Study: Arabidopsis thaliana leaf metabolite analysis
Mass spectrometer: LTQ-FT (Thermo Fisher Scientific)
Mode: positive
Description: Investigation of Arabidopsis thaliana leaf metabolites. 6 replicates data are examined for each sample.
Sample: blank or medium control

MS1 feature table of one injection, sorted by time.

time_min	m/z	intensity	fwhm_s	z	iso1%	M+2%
14.11	810.887	4.6e3	5	-	-	-
14.17	309.004	7.9e3	9	-	-	-
14.19	235.180	7.8e4	6	-	-	-
14.19	265.954	4.8e3	10	-	-	-
14.24	249.206	6.3e3	7	-	-	-
14.25	235.181	6.6e4	4	1	20	-
14.25	235.182	1.5e4	6	-	-	-
14.28	376.038	3.2e4	154	-	-	-
14.28	378.039	4.7e3	13	-	-	-
14.30	311.995	1.7e4	20	-	-	-
14.30	1104.705	6.3e3	17	-	-	-
14.30	1101.643	5.9e3	28	-	-	-
14.35	610.267	2.8e3	13	-	-	-
14.36	249.206	7.5e3	29	-	-	-
14.36	953.427	7.0e3	7	-	-	-
14.38	235.181	7.9e4	26	-	-	-
14.38	311.996	1.3e4	6	-	-	-
14.38	540.946	6.3e3	12	-	-	-
14.38	376.042	5.9e3	20	-	-	-
14.43	236.184	1.4e4	7	-	-	-
14.44	309.999	4.0e4	6	-	-	-
14.44	1102.647	4.6e3	11	-	-	-
14.46	308.003	9.1e3	57	-	-	-
14.46	821.405	6.2e3	12	-	-	-
14.46	818.412	5.0e3	26	-	-	-
14.51	307.996	3.4e3	32	-	-	-
14.57	309.998	4.8e4	10	-	-	-
14.57	1124.774	3.4e3	8	-	-	-
14.58	309.004	8.2e3	48	-	-	-
14.65	378.035	2.9e4	267	-	-	-
14.65	236.184	1.3e4	18	-	-	-
14.66	1104.704	8.4e3	13	-	-	-
14.66	378.039	5.4e3	9	-	-	-
14.69	377.041	5.3e3	48	-	-	-
14.69	540.613	5.1e3	9	-	-	-
14.71	610.303	3.2e3	9	-	-	-
14.74	271.188	3.1e3	8	-	-	-
14.77	818.913	4.9e3	20	-	-	-
14.82	309.998	5.3e4	7	-	-	-
14.84	378.037	2.0e4	5	-	-	-
14.84	821.407	5.0e3	10	-	-	-
14.93	271.188	5.2e3	8	-	-	-
14.95	235.180	8.0e4	22	1	16	-
14.95	249.206	6.9e3	10	-	-	-
14.96	1118.668	4.0e3	19	-	-	-
14.98	378.036	2.3e4	6	-	-	-
15.01	235.181	7.2e4	6	1	17	-
15.03	309.998	5.3e4	27	-	-	-
15.04	311.997	4.2e3	4	-	-	-
15.06	376.040	1.8e4	5	-	-	-
15.10	235.181	7.9e4	4	-	-	-
15.10	380.032	9.9e3	54	-	-	-
15.15	235.181	6.4e4	7	-	-	-
15.17	540.612	7.1e3	17	-	-	-
15.20	235.180	8.2e4	10	-	-	-
15.20	249.206	8.7e3	23	-	-	-
15.26	236.184	1.2e4	9	-	-	-
15.28	271.188	4.5e3	4	-	-	-
15.31	235.182	1.9e4	10	-	-	-
15.31	236.184	1.3e4	8	-	-	-
15.33	309.998	8.0e4	23	-	-	-
15.33	308.001	7.2e4	74	-	-	-
15.33	540.946	7.2e3	6	-	-	-
15.33	376.042	5.0e3	12	-	-	-
15.36	308.001	6.7e4	4	1	19	-
15.36	311.995	2.6e4	15	-	-	-
15.37	540.612	6.9e3	6	-	-	-
15.39	810.386	8.7e3	11	-	-	-
15.40	265.954	5.8e3	9	-	-	-
15.42	311.001	8.7e3	20	-	-	-
15.45	307.996	5.9e3	12	-	-	-
15.47	310.000	1.2e4	11	-	-	-
15.47	811.450	3.9e3	9	-	-	-
15.50	810.387	6.4e3	4	1	35	-
15.51	265.954	8.1e3	7	-	-	-
15.51	540.612	6.4e3	7	-	-	-
15.51	812.422	5.0e3	7	-	-	-
15.56	312.998	3.5e3	9	-	-	-
15.66	308.002	2.8e4	8	-	-	-
15.69	1103.648	3.6e3	10	-	-	-
15.70	235.181	1.2e4	13	-	-	-
15.70	311.001	8.5e3	17	-	-	-
15.72	810.888	7.0e3	13	-	-	-
15.80	558.585	8.2e3	9	-	-	-
15.83	1139.652	9.0e4	7	-	-	-
15.83	1141.658	2.1e4	9	-	-	-
15.83	553.261	1.9e4	15	3	76	-
15.83	570.325	1.6e4	12	2	74	-
15.83	610.297	9.1e3	6	-	-	-
15.84	309.998	6.0e4	19	-	-	-
15.84	267.951	1.6e4	16	-	-	-
15.84	265.954	1.6e4	10	-	-	-
15.84	1126.688	1.5e4	11	-	-	-
15.84	810.387	8.7e3	16	2	115	-
15.84	1125.632	4.7e3	20	-	-	-
15.84	1140.601	4.6e3	6	-	-	-
15.86	609.264	1.3e4	46	-	-	-
15.86	829.388	6.9e3	8	-	-	-
15.88	808.406	7.3e3	15	-	-	-
15.88	1103.649	4.4e3	4	-	-	-
15.91	810.386	8.5e3	33	-	-	-
15.91	818.913	8.1e3	31	-	-	-
15.94	307.996	4.9e3	24	-	-	-
15.97	812.423	6.7e3	13	-	-	-
16.00	1139.594	5.7e3	6	-	-	-
16.00	1139.689	3.8e3	9	-	-	-
16.00	1125.632	3.1e3	11	-	-	-
16.06	608.267	5.2e3	7	-	-	-
16.06	819.418	4.1e3	5	-	-	-
16.08	235.181	4.5e3	6	-	-	-
16.11	309.998	4.5e4	8	-	-	-
16.11	311.995	1.2e4	23	-	-	-
16.16	346.009	6.6e3	15	-	-	-
16.22	307.995	4.0e3	7	-	-	-
16.24	1139.689	6.8e3	8	-	-	-
16.24	610.268	6.4e3	47	-	-	-
16.28	309.998	5.0e4	14	1	9	-
16.28	308.001	4.3e4	7	-	-	-
16.33	1121.672	1.0e4	8	-	-	-
16.42	810.387	1.4e4	13	-	-	-
16.42	610.268	9.1e3	17	-	-	-
16.44	403.983	9.3e3	27	-	-	-
16.47	311.995	1.9e4	7	-	-	-
16.47	821.407	1.8e4	20	2	95	-
16.48	309.004	1.0e4	12	-	-	-
16.50	1105.712	5.9e3	9	-	-	-
16.56	267.951	1.8e4	16	-	-	-
16.58	1001.892	8.3e3	17	-	-	-
16.59	609.310	7.4e3	7	-	-	-
16.62	265.954	2.4e4	32	-	-	-
16.62	810.889	2.0e4	22	-	-	-
16.62	811.392	6.5e3	14	-	-	-
16.66	571.329	1.5e4	14	-	-	-
16.66	830.394	7.3e3	8	-	-	-
16.69	308.002	9.1e4	10	1	10	102
16.69	1103.652	1.6e4	13	-	-	-
16.70	953.439	2.8e4	9	-	-	-
16.70	1101.601	1.4e4	9	-	-	-
16.72	1105.711	2.1e4	14	-	-	-
16.73	1087.682	1.6e4	10	-	-	-
16.75	1139.688	1.3e4	12	-	-	-
16.79	1101.791	1.4e4	12	-	-	-
16.81	812.424	1.1e4	12	-	-	-
16.85	308.001	9.3e4	11	-	-	-
16.87	309.998	8.9e4	15	-	-	-
16.87	1125.633	1.5e4	44	-	-	-
16.87	1140.691	1.3e4	10	-	-	-
16.87	553.931	1.3e4	7	-	-	-
16.90	610.267	1.0e4	10	-	-	-
16.96	1186.653	2.8e4	25	-	-	-
16.96	1101.597	1.6e4	18	-	-	-
16.98	810.889	1.8e4	12	-	-	-
16.99	1120.733	1.4e4	16	-	-	-
17.01	265.954	3.0e4	6	-	-	-
17.04	308.001	1.1e5	15	-	-	-
17.04	309.998	1.0e5	5	-	-	-
17.04	1360.758	1.3e4	6	-	-	-
17.07	571.329	1.8e4	7	-	-	-
17.10	267.952	2.7e4	10	-	-	-
17.10	609.247	8.4e3	13	-	-	-
17.12	1102.794	1.5e4	15	-	-	-
17.14	1121.119	9.2e3	14	-	-	-
17.14	1102.595	6.9e3	9	-	-	-
17.14	609.310	6.2e3	12	-	-	-
17.19	235.181	9.8e3	5	-	-	-
17.20	311.001	1.8e4	15	-	-	-
17.20	309.004	1.5e4	14	-	-	-
17.22	830.392	1.8e4	12	-	-	-
17.23	810.465	1.1e4	12	-	-	-
17.25	553.931	2.4e4	12	-	-	-
17.25	609.254	1.2e4	6	-	-	-
17.28	308.003	1.7e4	4	-	-	-
17.30	608.269	1.6e4	13	-	-	-
17.30	821.405	1.5e4	11	-	-	-
17.30	1101.554	8.7e3	11	-	-	-
17.30	609.311	6.0e3	8	-	-	-
17.31	308.001	9.5e4	20	-	-	-
17.33	309.999	6.4e4	6	-	-	-
17.34	571.329	2.2e4	4	-	-	-
